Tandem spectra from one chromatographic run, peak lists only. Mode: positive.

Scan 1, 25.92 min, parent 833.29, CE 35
284.20=1.00
285.21=0.94
367.21=0.40
283.18=0.38
286.30=0.37
368.17=0.37
466.25=0.33
465.26=0.25
467.30=0.21
366.29=0.19
369.11=0.18
272.24=0.10
273.24=0.09
464.25=0.07
349.21=0.06
350.23=0.04

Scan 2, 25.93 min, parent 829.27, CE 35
284.17=1.00
283.21=0.80
285.17=0.64
367.25=0.46
366.22=0.44
282.28=0.39
465.20=0.30
464.30=0.26
368.24=0.25
365.16=0.21
466.23=0.18
286.30=0.16
281.49=0.15
463.42=0.14
272.22=0.12
364.16=0.07
467.24=0.07
271.20=0.06

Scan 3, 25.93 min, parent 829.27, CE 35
284.24=1.00
283.20=0.94
282.24=0.58
285.17=0.48
366.29=0.43
367.19=0.37
464.27=0.32
365.15=0.31
465.24=0.25
466.29=0.18
281.16=0.17
463.24=0.16
364.17=0.13
368.13=0.13
286.11=0.10
272.23=0.08
271.19=0.07
462.43=0.07

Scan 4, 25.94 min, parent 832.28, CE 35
284.25=1.00
285.18=0.81
283.21=0.53
367.23=0.46
368.19=0.34
286.20=0.34
466.28=0.31
366.26=0.30
465.22=0.25
467.29=0.16
282.22=0.16
464.15=0.13
369.24=0.12
273.30=0.10
272.23=0.08
365.10=0.08
349.15=0.06
271.15=0.05

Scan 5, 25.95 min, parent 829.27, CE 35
283.18=1.00
284.17=0.91
282.17=0.82
366.24=0.41
367.18=0.37
285.27=0.33
365.25=0.29
464.29=0.28
281.24=0.25
463.37=0.25
465.23=0.25
368.23=0.16
364.35=0.13
462.30=0.12
271.24=0.12
280.47=0.11
272.30=0.11
810.32=0.10

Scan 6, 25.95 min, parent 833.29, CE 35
285.22=1.00
284.20=0.81
367.23=0.51
286.19=0.40
368.18=0.37
283.32=0.35
466.24=0.31
467.33=0.21
369.22=0.17
465.21=0.17
366.11=0.15
273.35=0.08
272.27=0.08
468.33=0.07
464.41=0.06
349.26=0.05
814.45=0.05
350.23=0.05

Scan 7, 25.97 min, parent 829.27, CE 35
284.21=1.00
283.22=0.82
285.16=0.58
367.16=0.44
366.20=0.38
282.16=0.35
465.25=0.30
368.14=0.27
464.20=0.27
466.26=0.23
365.23=0.23
286.23=0.18
463.35=0.13
272.29=0.11
281.16=0.09
467.31=0.09
369.25=0.07
271.26=0.06

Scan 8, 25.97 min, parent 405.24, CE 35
390.01=1.00
389.18=0.37
372.15=0.22
283.08=0.08
362.31=0.06
371.24=0.06
265.08=0.05

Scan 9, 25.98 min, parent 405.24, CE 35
388.90=1.00
371.12=0.17
282.18=0.06
370.37=0.05

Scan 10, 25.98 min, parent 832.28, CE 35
284.18=1.00
285.16=0.97
283.29=0.50
286.16=0.38
368.19=0.37
366.41=0.34
367.19=0.34
465.26=0.27
466.26=0.25
467.18=0.20
464.59=0.18
282.34=0.18
272.19=0.13
369.18=0.12
273.21=0.11
813.30=0.08
468.25=0.08
365.17=0.06

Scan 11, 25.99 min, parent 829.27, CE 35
284.22=1.00
283.17=0.97
282.24=0.61
285.22=0.49
366.21=0.41
367.13=0.40
465.29=0.36
464.21=0.31
365.17=0.25
368.28=0.21
281.21=0.20
463.20=0.18
286.29=0.17
466.27=0.16
364.37=0.10
272.17=0.10
271.19=0.08
273.24=0.06

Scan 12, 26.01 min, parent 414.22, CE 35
358.99=1.00
360.00=0.29
369.29=0.23
397.26=0.20
358.33=0.19
307.26=0.15
371.17=0.14
398.27=0.12
385.25=0.11
396.21=0.07
353.25=0.06
370.25=0.05
379.26=0.05
161.06=0.04
341.00=0.04
262.35=0.04
380.17=0.04

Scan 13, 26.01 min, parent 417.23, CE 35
385.22=1.00
399.31=0.23
361.01=0.17
398.68=0.11
371.32=0.07
182.14=0.05
408.03=0.05
372.53=0.05
364.45=0.05
236.06=0.04

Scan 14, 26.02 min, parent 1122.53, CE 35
989.97=1.00
890.10=0.63
990.89=0.44
1104.38=0.43
707.59=0.37
706.62=0.35
778.04=0.32
709.41=0.26
879.22=0.24
878.05=0.24
666.66=0.22
705.58=0.21
708.41=0.19
704.59=0.14
891.21=0.14
702.64=0.13
766.01=0.12
743.70=0.11

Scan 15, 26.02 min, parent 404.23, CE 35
389.07=1.00
371.01=0.24
388.40=0.18
282.09=0.06
361.39=0.05
283.26=0.04

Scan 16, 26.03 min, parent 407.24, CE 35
389.89=1.00
371.97=0.22
362.30=0.05
283.16=0.05

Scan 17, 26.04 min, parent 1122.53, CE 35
665.04=1.00
473.25=0.88
840.80=0.64
519.20=0.48
501.14=0.40
455.16=0.36
694.93=0.22
972.85=0.21
797.00=0.19
631.09=0.19
518.48=0.15
677.07=0.15
647.24=0.14
619.24=0.12
648.81=0.11
823.09=0.10
583.15=0.10
839.99=0.09

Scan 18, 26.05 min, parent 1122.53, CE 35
990.98=1.00
708.34=0.51
1105.67=0.46
707.64=0.37
710.68=0.37
701.69=0.28
709.63=0.26
767.24=0.22
1078.45=0.21
704.55=0.21
665.21=0.18
961.86=0.18
691.11=0.17
711.78=0.17
439.10=0.16
566.77=0.16
789.78=0.16
1104.32=0.15

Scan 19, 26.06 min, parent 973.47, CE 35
873.14=1.00
646.95=0.84
802.29=0.80
883.16=0.72
955.33=0.70
586.82=0.59
664.33=0.51
619.39=0.49
421.39=0.44
928.68=0.39
922.54=0.37
940.34=0.33
941.34=0.33
937.22=0.31
609.07=0.30
797.55=0.28
680.73=0.23
324.38=0.22

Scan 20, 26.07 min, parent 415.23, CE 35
385.19=1.00
361.16=0.14
399.20=0.10
182.10=0.09
343.12=0.06
236.02=0.04

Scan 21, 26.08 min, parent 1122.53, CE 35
665.14=1.00
473.34=0.92
519.13=0.67
840.82=0.67
501.15=0.45
455.20=0.36
694.78=0.28
972.84=0.21
647.26=0.19
664.53=0.18
797.09=0.18
631.10=0.17
583.20=0.17
822.92=0.14
472.64=0.13
648.88=0.13
619.22=0.12
628.96=0.12

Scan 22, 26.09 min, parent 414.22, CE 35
398.42=1.00
399.24=0.43
397.70=0.32
372.83=0.32
405.07=0.28
214.41=0.19
384.66=0.16
335.16=0.15
273.49=0.15
238.01=0.14
193.38=0.13
257.12=0.12
343.96=0.12
185.22=0.11
297.37=0.11
371.03=0.10
187.14=0.10
332.31=0.10

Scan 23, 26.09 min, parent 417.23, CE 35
385.17=1.00
361.19=0.28
343.07=0.11
399.21=0.09
182.09=0.08
360.43=0.06

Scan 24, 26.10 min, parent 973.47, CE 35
955.41=1.00
940.67=0.63
936.30=0.58
800.61=0.40
896.57=0.37
928.41=0.34
874.35=0.30
633.71=0.25
667.87=0.25
864.50=0.22
432.44=0.22
682.11=0.22
402.48=0.21
752.03=0.21
562.22=0.20
615.49=0.19
914.93=0.19
454.29=0.17

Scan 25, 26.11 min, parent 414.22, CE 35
397.15=1.00
359.07=0.52
370.42=0.37
371.41=0.36
398.95=0.27
382.20=0.23
327.12=0.22
341.14=0.21
323.08=0.20
369.40=0.19
397.98=0.17
283.44=0.17
340.31=0.14
293.68=0.13
334.37=0.11
379.21=0.10
355.71=0.10
395.23=0.10

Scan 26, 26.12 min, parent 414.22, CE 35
358.95=1.00
360.07=0.18
341.07=0.10
385.13=0.08

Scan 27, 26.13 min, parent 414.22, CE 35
397.17=1.00
370.15=0.37
371.20=0.29
358.87=0.25
398.44=0.22
328.13=0.20
327.10=0.12
341.31=0.11
333.33=0.11
373.36=0.10
399.37=0.10
382.24=0.09
355.24=0.08
155.19=0.08
255.18=0.08
326.25=0.07
379.14=0.06
245.52=0.06

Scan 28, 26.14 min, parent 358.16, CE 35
342.11=1.00
324.19=0.16
297.35=0.09
318.66=0.08
328.50=0.06
198.96=0.06
279.39=0.05
163.12=0.05
332.43=0.05
233.39=0.05

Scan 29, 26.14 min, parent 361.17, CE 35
343.06=1.00
325.00=0.16
239.16=0.04

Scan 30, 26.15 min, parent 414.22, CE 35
358.95=1.00
360.02=0.30
341.06=0.12
342.14=0.07

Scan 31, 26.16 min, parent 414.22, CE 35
397.44=1.00
370.62=0.69
358.96=0.38
332.34=0.34
352.43=0.33
379.43=0.32
200.61=0.28
341.26=0.23
382.26=0.21
369.67=0.20
399.45=0.19
255.17=0.18
289.28=0.17
203.35=0.16
327.19=0.15
211.21=0.15
407.09=0.14
372.38=0.14

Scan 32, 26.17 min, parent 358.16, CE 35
342.16=1.00
262.46=0.33
218.37=0.14
172.15=0.14
275.49=0.13
229.19=0.13
238.28=0.13
205.21=0.12
316.46=0.12
315.34=0.09
309.39=0.09
300.20=0.08
329.32=0.07
289.47=0.07
286.16=0.07
290.09=0.07
139.91=0.06
319.33=0.06

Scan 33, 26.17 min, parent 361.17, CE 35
343.00=1.00
325.00=0.17
239.04=0.06

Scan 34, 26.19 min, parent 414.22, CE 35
359.11=1.00
358.47=0.22
360.04=0.21
341.04=0.15
342.12=0.04

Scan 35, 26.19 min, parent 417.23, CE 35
361.02=1.00
385.16=0.69
343.10=0.39
360.39=0.21
399.22=0.17
342.47=0.09
182.04=0.05

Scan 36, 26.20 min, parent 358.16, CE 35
342.29=1.00
332.54=0.26
315.01=0.21
324.27=0.19
219.17=0.15
230.13=0.14
236.25=0.13
296.56=0.13
281.38=0.11
345.41=0.11
319.24=0.11
329.08=0.10
233.59=0.10
184.25=0.09
318.52=0.09
269.97=0.09
327.36=0.08
224.26=0.08

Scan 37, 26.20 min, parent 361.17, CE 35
343.10=1.00
325.05=0.12
239.16=0.08
306.57=0.04

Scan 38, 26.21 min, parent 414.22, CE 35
358.93=1.00
341.11=0.46
397.21=0.35
396.40=0.21
265.14=0.09
370.09=0.09
361.62=0.09
326.37=0.07
384.50=0.06
187.37=0.06
323.37=0.06
297.00=0.06
188.20=0.06
301.28=0.05
221.12=0.05
406.85=0.05
246.52=0.05
379.26=0.04

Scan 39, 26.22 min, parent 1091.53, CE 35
958.87=1.00
664.99=0.83
501.49=0.69
796.95=0.66
1073.91=0.49
1044.00=0.43
519.06=0.42
1056.54=0.40
473.32=0.37
659.53=0.36
993.82=0.34
827.20=0.29
676.63=0.27
916.73=0.26
647.04=0.24
682.55=0.24
440.77=0.23
1058.75=0.23

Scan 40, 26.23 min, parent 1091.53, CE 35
920.82=1.00
1047.09=0.93
1074.22=0.43
1046.27=0.42
1063.92=0.38
876.56=0.36
869.68=0.36
1017.05=0.33
699.26=0.25
709.04=0.22
882.68=0.20
1065.08=0.20
597.48=0.18
435.23=0.15
1005.49=0.14
405.38=0.05

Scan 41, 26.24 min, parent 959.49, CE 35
943.60=1.00
915.52=0.85
281.44=0.43
861.31=0.40
435.31=0.22
900.55=0.22
439.29=0.21
813.29=0.21
807.01=0.18
728.14=0.17
791.64=0.16
433.16=0.15
337.43=0.10
927.48=0.08
419.51=0.06
585.27=0.06

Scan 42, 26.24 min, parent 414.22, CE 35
360.13=1.00
342.00=0.43
398.25=0.28
359.31=0.24
371.32=0.24
397.27=0.15
353.49=0.13
352.84=0.13
323.45=0.11
380.35=0.09
296.96=0.08
399.38=0.07
370.44=0.07
314.93=0.07
357.14=0.05
283.86=0.05
203.32=0.05
341.08=0.05

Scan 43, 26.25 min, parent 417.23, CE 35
361.04=1.00
385.16=0.96
399.34=0.67
343.11=0.41
398.65=0.33
264.96=0.19
372.18=0.19
210.99=0.16
371.52=0.12
381.28=0.11
207.22=0.10
239.36=0.09
334.03=0.09
206.18=0.08
353.15=0.08
357.30=0.08
285.18=0.08
370.86=0.07

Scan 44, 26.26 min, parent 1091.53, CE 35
665.18=1.00
473.25=1.00
647.63=0.49
1052.76=0.48
1072.17=0.48
501.31=0.41
826.36=0.40
1049.37=0.37
1035.89=0.34
455.27=0.34
901.85=0.31
1055.66=0.29
1073.53=0.25
411.40=0.24
959.59=0.21
1006.46=0.19
761.10=0.19
734.08=0.18

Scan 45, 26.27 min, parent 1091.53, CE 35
822.38=1.00
891.86=0.99
569.56=0.91
1004.02=0.91
381.65=0.89
987.67=0.54
930.34=0.49
759.14=0.31
988.78=0.23
699.45=0.21

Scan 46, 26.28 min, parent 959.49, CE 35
861.12=1.00
785.48=0.41
941.47=0.34
895.63=0.29
914.67=0.24
505.59=0.23
712.85=0.17
575.30=0.17
643.37=0.16
611.32=0.16
520.09=0.15
869.54=0.13
913.67=0.13
791.45=0.12
476.33=0.11
545.07=0.10
461.83=0.09
301.53=0.09

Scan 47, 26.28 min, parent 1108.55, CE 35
950.80=1.00
1076.06=0.78
918.80=0.53
996.58=0.43
438.47=0.42
861.49=0.40
707.39=0.39
1090.40=0.35
922.38=0.34
619.31=0.34
971.73=0.33
865.93=0.28
570.65=0.27
786.66=0.25
1063.36=0.24
907.73=0.24
757.63=0.23
935.69=0.22

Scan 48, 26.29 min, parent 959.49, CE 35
781.32=1.00
915.63=0.92
740.53=0.87
775.97=0.76
850.48=0.73
927.37=0.65
914.44=0.58
910.24=0.56
678.31=0.55
597.19=0.53
507.57=0.46
307.31=0.43
488.02=0.43
912.20=0.43
916.45=0.42
930.28=0.35
942.69=0.31
762.39=0.24

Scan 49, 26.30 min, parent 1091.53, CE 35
501.43=1.00
1077.34=0.81
519.03=0.76
455.14=0.68
665.06=0.58
1045.43=0.57
1073.01=0.56
813.07=0.56
473.11=0.56
796.97=0.54
958.78=0.47
1046.44=0.43
809.69=0.42
1041.12=0.38
999.28=0.38
1024.86=0.36
647.54=0.36
911.73=0.32

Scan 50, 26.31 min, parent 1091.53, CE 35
1059.50=1.00
1047.82=0.96
953.15=0.92
914.37=0.61
454.52=0.56
1056.16=0.48
886.49=0.48
884.47=0.46
645.60=0.43
875.51=0.41
569.61=0.28
905.47=0.26
689.28=0.22
1043.42=0.15
765.79=0.09

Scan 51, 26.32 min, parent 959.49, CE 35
914.77=1.00
733.54=0.85
693.81=0.76
894.29=0.66
941.57=0.64
940.51=0.58
913.50=0.39
942.24=0.39
825.36=0.37
662.69=0.35
798.63=0.34
847.21=0.31
896.54=0.27
904.91=0.25
807.52=0.25
823.35=0.24
426.11=0.24
619.83=0.22

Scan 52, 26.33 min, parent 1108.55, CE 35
1090.55=1.00
865.36=0.81
1046.61=0.53
973.63=0.50
769.73=0.50
669.41=0.48
820.26=0.46
773.68=0.30
633.35=0.28
1082.53=0.28
1071.78=0.23
543.78=0.17
912.62=0.15
774.49=0.14
734.62=0.13
680.46=0.12
935.16=0.10
982.50=0.08

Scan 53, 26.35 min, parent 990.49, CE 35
706.49=1.00
473.34=0.98
710.64=0.98
705.36=0.77
603.42=0.63
971.57=0.62
712.68=0.50
731.08=0.50
698.36=0.49
809.02=0.48
751.06=0.48
611.47=0.47
824.03=0.44
955.52=0.44
950.78=0.43
795.25=0.40
908.27=0.40
937.70=0.38

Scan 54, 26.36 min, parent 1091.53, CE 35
611.80=1.00
1072.76=0.93
917.15=0.77
1073.46=0.59
778.53=0.55
938.54=0.51
1001.67=0.38
997.05=0.37
1041.02=0.35
939.56=0.34
1040.28=0.21
906.35=0.20
659.34=0.19
790.23=0.19
1057.73=0.10

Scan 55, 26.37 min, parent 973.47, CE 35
955.35=1.00
827.24=0.29
792.65=0.27
940.47=0.25
647.39=0.24
663.86=0.18
807.64=0.16
419.59=0.16
941.55=0.15
910.60=0.15
635.36=0.14
927.60=0.13
917.16=0.13
874.76=0.12
793.77=0.12
796.79=0.12
619.17=0.12
595.11=0.11

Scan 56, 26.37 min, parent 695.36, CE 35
677.27=1.00
676.34=0.59
501.36=0.58
662.30=0.55
473.17=0.48
519.04=0.45
649.41=0.45
650.41=0.31
659.44=0.27
547.50=0.27
644.37=0.25
647.11=0.23
663.31=0.22
651.53=0.21
661.42=0.18
548.33=0.18
483.31=0.16
546.48=0.16

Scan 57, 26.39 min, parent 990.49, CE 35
665.08=1.00
473.20=0.95
519.02=0.63
501.19=0.45
455.21=0.37
841.01=0.33
618.94=0.30
631.07=0.25
694.96=0.23
647.41=0.23
677.07=0.21
583.12=0.16
629.03=0.14
437.27=0.14
823.21=0.14
664.34=0.13
840.35=0.13
796.82=0.13

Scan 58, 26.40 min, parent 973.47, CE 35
955.56=1.00
701.71=0.92
758.82=0.60
779.44=0.55
929.56=0.43
956.66=0.41
873.14=0.41
827.64=0.41
921.37=0.36
597.27=0.36
664.73=0.36
332.35=0.34
771.40=0.33
850.23=0.33
588.54=0.30
743.34=0.30
628.37=0.30
812.46=0.29

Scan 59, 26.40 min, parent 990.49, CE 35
709.40=1.00
959.46=0.88
706.39=0.84
455.07=0.83
946.47=0.70
437.68=0.66
702.67=0.50
509.09=0.49
823.47=0.45
707.47=0.43
708.53=0.43
958.48=0.42
973.39=0.40
658.37=0.39
929.53=0.37
710.15=0.34
713.69=0.33
845.49=0.32

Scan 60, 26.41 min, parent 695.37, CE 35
677.29=1.00
676.32=0.40
650.57=0.38
547.64=0.29
473.20=0.29
649.77=0.29
663.36=0.28
661.49=0.22
662.35=0.21
519.23=0.15
658.36=0.12
644.41=0.12
647.61=0.10
659.43=0.09
651.74=0.09
531.04=0.09
648.95=0.09
509.40=0.09

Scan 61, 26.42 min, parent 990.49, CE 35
665.02=1.00
473.27=0.87
518.96=0.64
455.20=0.39
840.99=0.37
501.34=0.35
647.23=0.29
618.99=0.27
676.93=0.22
694.86=0.21
631.23=0.18
823.09=0.13
628.99=0.13
583.31=0.13
649.06=0.12
472.64=0.11
437.28=0.11
796.87=0.10

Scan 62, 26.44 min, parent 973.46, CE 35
955.60=1.00
815.56=0.93
593.32=0.78
937.57=0.75
923.41=0.71
528.25=0.60
649.37=0.60
884.55=0.60
672.41=0.58
929.53=0.53
754.61=0.48
869.60=0.46
954.81=0.45
537.17=0.44
539.45=0.44
523.32=0.43
911.60=0.43
689.34=0.41

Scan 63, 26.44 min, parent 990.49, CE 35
707.46=1.00
708.55=0.74
709.57=0.63
710.68=0.59
706.50=0.50
705.42=0.42
712.53=0.40
711.72=0.33
713.68=0.32
898.24=0.21
703.72=0.17
666.82=0.15
946.55=0.14
972.81=0.11
872.71=0.10
947.43=0.10
648.70=0.10
975.40=0.10

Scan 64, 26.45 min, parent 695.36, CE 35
677.39=1.00
650.43=0.82
662.55=0.56
649.45=0.48
676.46=0.43
644.43=0.30
661.77=0.28
547.64=0.25
549.41=0.25
651.44=0.25
658.57=0.22
663.58=0.21
548.44=0.20
546.70=0.20
528.31=0.19
556.16=0.19
659.36=0.19
580.15=0.15

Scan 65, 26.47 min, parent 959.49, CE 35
941.64=1.00
940.33=0.59
909.20=0.50
654.34=0.47
839.70=0.42
818.89=0.41
914.80=0.39
939.21=0.38
474.38=0.37
689.38=0.35
661.45=0.33
780.31=0.30
556.54=0.30
777.18=0.29
701.31=0.28
640.44=0.27
794.25=0.26
924.77=0.25

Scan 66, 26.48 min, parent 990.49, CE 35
706.41=1.00
709.49=0.86
705.50=0.59
711.47=0.58
708.47=0.54
710.47=0.46
707.39=0.36
712.46=0.29
704.63=0.18
703.64=0.12
971.69=0.05
978.29=0.04
850.99=0.04

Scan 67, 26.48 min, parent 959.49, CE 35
915.73=1.00
942.28=1.00
744.37=0.57
641.62=0.51
330.32=0.39
756.65=0.33
927.57=0.33
841.45=0.32
768.58=0.31
638.44=0.31
416.56=0.29
941.49=0.28
420.31=0.26
930.14=0.26
915.01=0.23
640.15=0.21
747.34=0.17
577.48=0.17

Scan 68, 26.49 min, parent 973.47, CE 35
923.26=1.00
785.98=0.91
807.82=0.85
953.30=0.77
360.90=0.65
905.53=0.60
900.57=0.52
826.90=0.51
944.94=0.50
845.35=0.48
301.92=0.43
681.61=0.42
942.58=0.39
955.42=0.38
433.92=0.38
679.08=0.36
839.56=0.36
396.38=0.32

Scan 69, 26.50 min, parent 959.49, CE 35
665.00=1.00
473.11=0.67
518.92=0.57
647.30=0.36
501.26=0.31
827.26=0.25
812.80=0.23
455.20=0.21
619.03=0.19
796.63=0.15
826.62=0.13
650.76=0.11
680.97=0.11
437.27=0.10
613.43=0.08
583.26=0.07
811.14=0.07
440.68=0.07

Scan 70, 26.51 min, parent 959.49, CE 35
936.74=1.00
688.58=1.00
679.56=0.85
914.72=0.84
657.60=0.76
913.38=0.69
915.52=0.63
899.37=0.57
419.53=0.55
708.38=0.47
772.72=0.45
916.57=0.44
451.37=0.41
814.49=0.38
655.36=0.31
810.57=0.30
808.20=0.29
898.48=0.29

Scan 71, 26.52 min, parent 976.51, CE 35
919.21=1.00
704.58=0.45
739.51=0.34
926.18=0.34
936.36=0.33
342.15=0.30
520.47=0.25
643.75=0.23
929.31=0.22
823.68=0.19
448.30=0.18
776.54=0.18
703.26=0.17
841.99=0.15
931.66=0.15
473.38=0.15
861.41=0.14
897.90=0.14

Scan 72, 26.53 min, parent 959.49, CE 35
916.88=1.00
929.48=0.61
804.39=0.45
774.28=0.42
467.30=0.30
795.19=0.28
636.22=0.24
911.75=0.24
748.28=0.24
943.64=0.20
397.34=0.18
790.41=0.16
420.04=0.15
873.58=0.14
356.41=0.13
811.55=0.12
422.57=0.10
880.40=0.09

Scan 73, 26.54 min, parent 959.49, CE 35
665.19=1.00
473.21=0.72
519.05=0.67
647.27=0.54
619.06=0.32
827.09=0.30
501.34=0.29
455.36=0.25
797.06=0.15
664.58=0.15
633.07=0.14
813.17=0.13
629.09=0.12
826.43=0.10
941.23=0.10
796.43=0.08
680.09=0.08
309.13=0.07

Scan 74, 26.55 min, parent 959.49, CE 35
915.87=1.00
914.50=0.96
942.67=0.81
941.91=0.56
805.43=0.53
744.73=0.50
728.61=0.41
793.63=0.36
559.14=0.35
664.74=0.33
836.46=0.33
792.99=0.29
755.66=0.28
882.33=0.28
798.00=0.22
692.45=0.17
871.89=0.16
406.30=0.15

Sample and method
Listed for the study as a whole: Medicago truncatula, blank sample
Acquired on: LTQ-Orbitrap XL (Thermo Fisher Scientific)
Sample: cultivar: Jemalong A17; tissue: shoot; organism: Medicago truncatula
Title: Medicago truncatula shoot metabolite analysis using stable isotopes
